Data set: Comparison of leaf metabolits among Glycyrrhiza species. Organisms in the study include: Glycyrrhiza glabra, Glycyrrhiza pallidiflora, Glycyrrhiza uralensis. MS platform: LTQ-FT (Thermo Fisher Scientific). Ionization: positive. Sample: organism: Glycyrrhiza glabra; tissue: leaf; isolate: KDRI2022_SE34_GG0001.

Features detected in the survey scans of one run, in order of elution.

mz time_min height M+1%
299.089 42.68 4.2e4 -
923.446 42.68 2.4e4 70
399.217 42.71 1.0e5 -
378.035 42.71 1.0e5 -
456.238 42.71 4.4e4 -
439.211 42.71 4.4e4 -
945.483 42.71 3.6e4 -
365.211 42.71 3.0e4 -
923.481 42.71 2.5e4 -
435.178 42.73 9.0e4 -
463.204 42.73 6.0e4 -
309.998 42.73 4.5e4 -
271.188 42.73 3.8e4 -
353.102 42.73 3.2e4 -
779.405 42.73 3.0e4 -
383.149 42.73 2.9e4 -
455.206 42.73 2.5e4 -
761.406 42.75 9.0e4 -
381.202 42.75 8.9e4 35
325.144 42.75 6.4e4 -
779.420 42.75 6.4e4 -
463.195 42.75 6.3e4 28
307.133 42.75 2.9e4 -
403.188 42.78 5.4e4 -
308.001 42.78 4.6e4 -
527.204 42.78 4.1e4 -
911.499 42.78 3.5e4 -
458.254 42.80 1.0e5 37
421.162 42.80 7.4e4 -
413.232 42.80 5.4e4 -
430.259 42.80 4.4e4 -
430.222 42.80 4.4e4 -
298.101 42.80 3.6e4 -
329.172 42.82 3.5e4 -
539.618 42.82 2.9e4 -
377.042 42.82 2.8e4 -
359.766 42.84 3.4e4 -
371.112 42.86 4.4e4 -
397.128 42.88 1.4e5 -
337.106 42.88 3.4e4 -
